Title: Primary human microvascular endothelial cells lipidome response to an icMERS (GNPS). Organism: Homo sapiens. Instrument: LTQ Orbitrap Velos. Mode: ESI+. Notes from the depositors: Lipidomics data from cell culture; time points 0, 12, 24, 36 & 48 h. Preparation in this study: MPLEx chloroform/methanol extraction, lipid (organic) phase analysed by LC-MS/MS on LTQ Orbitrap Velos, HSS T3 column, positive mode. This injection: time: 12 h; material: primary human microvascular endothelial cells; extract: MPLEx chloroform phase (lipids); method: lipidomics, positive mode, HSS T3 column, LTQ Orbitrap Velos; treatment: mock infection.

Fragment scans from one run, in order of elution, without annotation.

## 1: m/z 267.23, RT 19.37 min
1) [109.0822,8.0]
2) [123.1117,10.9]
3) [137.1221,10.6]
4) [151.1243,10.4]
5) [165.1450,14.2]
6) [183.1246,22.9]
7) [197.1621,7.5]
8) [221.2174,19.5]
9) [231.1876,12.5]
10) [249.2357,100.0]

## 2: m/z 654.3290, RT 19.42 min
1) [147.8707,6.3]
2) [184.0491,6.3]
3) [333.1013,6.5]
4) [357.2132,6.1]
5) [364.9410,7.6]
6) [393.0876,13.9]
7) [525.1752,26.9]
8) [581.2413,100.0]
9) [598.2345,10.0]
10) [637.3065,39.4]

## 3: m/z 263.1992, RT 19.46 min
1) [123.1164,8.9]
2) [135.0800,18.4]
3) [149.0956,10.8]
4) [151.0749,13.6]
5) [161.0957,10.6]
6) [165.0905,9.1]
7) [175.1112,26.4]
8) [179.1060,10.4]
9) [189.1270,6.2]
10) [263.1996,100.0]

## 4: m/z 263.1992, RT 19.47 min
1) [123.1116,20.9]
2) [135.0618,23.8]
3) [149.0535,21.7]
4) [151.1242,11.0]
5) [161.1161,21.8]
6) [165.1525,11.9]
7) [175.0970,63.3]
8) [179.0498,17.5]
9) [189.1787,12.9]
10) [245.2032,100.0]

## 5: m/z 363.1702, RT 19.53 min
1) [251.0460,100.0]
2) [307.1084,97.1]
3) [363.1709,27.1]

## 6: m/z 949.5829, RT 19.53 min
1) [251.0457,6.3]
2) [307.1084,27.6]
3) [363.1707,100.0]
4) [419.2333,25.3]

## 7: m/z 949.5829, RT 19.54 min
1) [251.0377,7.7]
2) [307.0747,12.7]
3) [363.1403,55.1]
4) [419.1812,52.5]
5) [475.2250,100.0]

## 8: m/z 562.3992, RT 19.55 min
1) [283.2376,19.5]
2) [450.3883,6.6]
3) [475.2697,10.9]
4) [476.3273,8.6]
5) [527.4399,7.1]
6) [532.2490,8.5]
7) [544.5544,24.9]
8) [545.4494,16.0]
9) [553.7921,100.0]
10) [554.4485,18.8]

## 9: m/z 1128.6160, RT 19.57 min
1) [519.3645,78.3]
2) [520.3221,74.2]
3) [637.6984,29.8]
4) [654.4349,32.9]
5) [687.5709,59.5]
6) [925.0568,24.5]
7) [1031.1533,27.8]
8) [1093.7914,57.0]
9) [1110.6941,100.0]
10) [1111.7839,64.1]

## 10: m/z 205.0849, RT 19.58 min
1) [109.0899,7.0]
2) [121.1499,10.0]
3) [149.0411,100.0]
4) [163.2052,24.0]
5) [177.1569,11.3]
6) [187.2342,15.1]

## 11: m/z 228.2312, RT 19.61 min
1) [59.9774,3.2]
2) [95.1281,3.5]
3) [109.1279,3.2]
4) [151.1491,3.0]
5) [175.2177,34.1]
6) [193.1150,84.9]
7) [210.2241,22.1]
8) [211.1830,100.0]

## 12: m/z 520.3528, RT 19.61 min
1) [307.1081,11.0]
2) [363.1706,100.0]
3) [419.2331,49.9]
4) [475.2951,8.0]

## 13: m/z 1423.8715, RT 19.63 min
1) [549.2302,19.6]
2) [778.3711,21.8]
3) [949.7825,100.0]
4) [1015.7773,19.1]
5) [1167.7386,32.8]
6) [1184.0934,21.0]
7) [1266.0573,22.8]
8) [1287.0057,25.8]
9) [1405.9651,30.9]
10) [1406.9596,50.3]

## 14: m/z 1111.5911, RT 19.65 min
1) [251.0459,10.1]
2) [307.1084,32.5]
3) [363.1705,100.0]
4) [393.0848,4.2]
5) [419.2330,21.9]
6) [525.1780,13.5]
7) [581.2404,55.4]
8) [637.3035,18.2]

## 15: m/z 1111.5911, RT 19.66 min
1) [251.0107,10.3]
2) [307.0993,8.6]
3) [363.1748,25.7]
4) [419.2066,22.7]
5) [475.3155,41.4]
6) [525.2100,3.8]
7) [581.2794,23.4]
8) [637.3521,100.0]

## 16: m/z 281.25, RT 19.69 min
1) [137.1139,10.7]
2) [151.1414,12.9]
3) [165.2064,11.5]
4) [179.1707,9.7]
5) [197.1540,14.1]
6) [207.1707,19.6]
7) [235.2307,41.2]
8) [245.2442,18.3]
9) [263.2206,100.0]
10) [264.2298,17.5]

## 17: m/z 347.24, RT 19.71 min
1) [123.1227,11.5]
2) [165.1467,16.4]
3) [189.2018,14.5]
4) [193.0696,11.5]
5) [195.1595,11.6]
6) [207.1765,22.7]
7) [225.1475,34.1]
8) [235.1084,14.5]
9) [291.1533,66.7]
10) [329.2697,100.0]

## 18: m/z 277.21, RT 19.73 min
1) [135.0382,24.3]
2) [137.1046,26.4]
3) [149.1119,27.1]
4) [151.0917,27.8]
5) [163.1007,16.7]
6) [165.0912,26.4]
7) [175.1355,53.3]
8) [203.1163,52.4]
9) [221.1153,27.8]
10) [259.1706,100.0]

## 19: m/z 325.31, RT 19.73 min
1) [95.0849,55.8]
2) [97.1007,40.2]
3) [109.1008,88.4]
4) [111.1163,34.7]
5) [123.1164,100.0]
6) [137.1322,38.8]
7) [149.1317,21.8]
8) [151.1474,42.4]
9) [163.1475,26.2]
10) [165.1632,33.6]

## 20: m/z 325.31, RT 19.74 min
1) [109.0722,12.2]
2) [123.0949,21.1]
3) [151.1357,13.2]
4) [165.1496,16.9]
5) [179.1521,7.9]
6) [193.1555,9.5]
7) [269.1687,13.6]
8) [289.2516,30.5]
9) [298.3150,55.7]
10) [307.2492,100.0]

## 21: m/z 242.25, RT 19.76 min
1) [143.1865,6.7]
2) [187.1597,14.4]
3) [196.1432,19.8]
4) [200.2217,52.1]
5) [206.2543,32.7]
6) [207.2034,76.2]
7) [214.1255,5.7]
8) [224.1794,100.0]
9) [225.1216,96.3]
10) [227.1195,6.6]

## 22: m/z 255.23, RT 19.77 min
1) [123.1538,4.7]
2) [149.1957,4.1]
3) [157.1794,5.7]
4) [171.1749,11.1]
5) [185.2059,9.5]
6) [195.1598,37.5]
7) [199.1351,28.1]
8) [219.1995,26.6]
9) [237.2289,100.0]
10) [238.2541,4.3]

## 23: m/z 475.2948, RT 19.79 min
1) [251.0457,6.4]
2) [289.0617,6.4]
3) [307.0728,9.6]
4) [307.1083,40.1]
5) [345.1238,26.3]
6) [363.1684,100.0]
7) [401.1860,34.3]
8) [419.1969,56.5]

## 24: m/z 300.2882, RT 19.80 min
1) [95.0848,11.5]
2) [97.1006,3.6]
3) [109.1006,7.4]
4) [123.1162,4.4]
5) [140.1429,3.3]
6) [239.2363,9.6]
7) [282.2784,44.7]
8) [282.3139,4.3]
9) [283.2623,82.1]
10) [300.2892,100.0]

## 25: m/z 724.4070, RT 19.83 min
1) [364.3740,18.2]
2) [637.4622,20.0]
3) [638.5227,40.4]
4) [661.3539,44.6]
5) [666.5936,24.8]
6) [675.5344,17.8]
7) [689.5186,24.8]
8) [705.7891,23.4]
9) [706.6453,100.0]
10) [707.6187,84.2]

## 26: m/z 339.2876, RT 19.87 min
1) [137.1527,4.1]
2) [151.1760,4.3]
3) [195.2179,3.8]
4) [237.2697,3.5]
5) [265.2274,3.1]
6) [283.1924,17.7]
7) [293.3146,37.1]
8) [303.3197,7.5]
9) [321.3242,100.0]
10) [322.3628,4.1]

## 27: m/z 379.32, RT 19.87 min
1) [109.1007,18.2]
2) [123.1164,12.4]
3) [137.1321,7.6]
4) [149.0592,6.5]
5) [149.1320,8.6]
6) [151.1477,11.1]
7) [343.2227,7.3]
8) [343.2986,10.1]
9) [361.3089,40.6]
10) [379.3175,100.0]

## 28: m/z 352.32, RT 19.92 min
1) [95.0849,29.5]
2) [109.1007,25.5]
3) [123.1164,20.1]
4) [137.1320,10.3]
5) [142.1585,10.6]
6) [239.1973,10.9]
7) [307.2989,8.0]
8) [317.2829,20.8]
9) [335.2932,100.0]
10) [352.3230,48.5]

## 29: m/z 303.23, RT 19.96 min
1) [135.0609,7.0]
2) [149.0892,13.8]
3) [177.2013,11.2]
4) [191.0776,29.1]
5) [201.1101,100.0]
6) [219.1024,16.7]
7) [233.2201,11.2]
8) [247.3067,10.7]
9) [257.3131,9.8]
10) [285.2194,60.7]

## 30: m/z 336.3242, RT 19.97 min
1) [95.0849,57.8]
2) [97.1006,32.6]
3) [109.1006,48.7]
4) [121.1005,27.3]
5) [123.1164,32.1]
6) [135.1165,23.2]
7) [163.0150,25.6]
8) [301.2878,68.6]
9) [319.2981,100.0]
10) [336.3230,74.2]
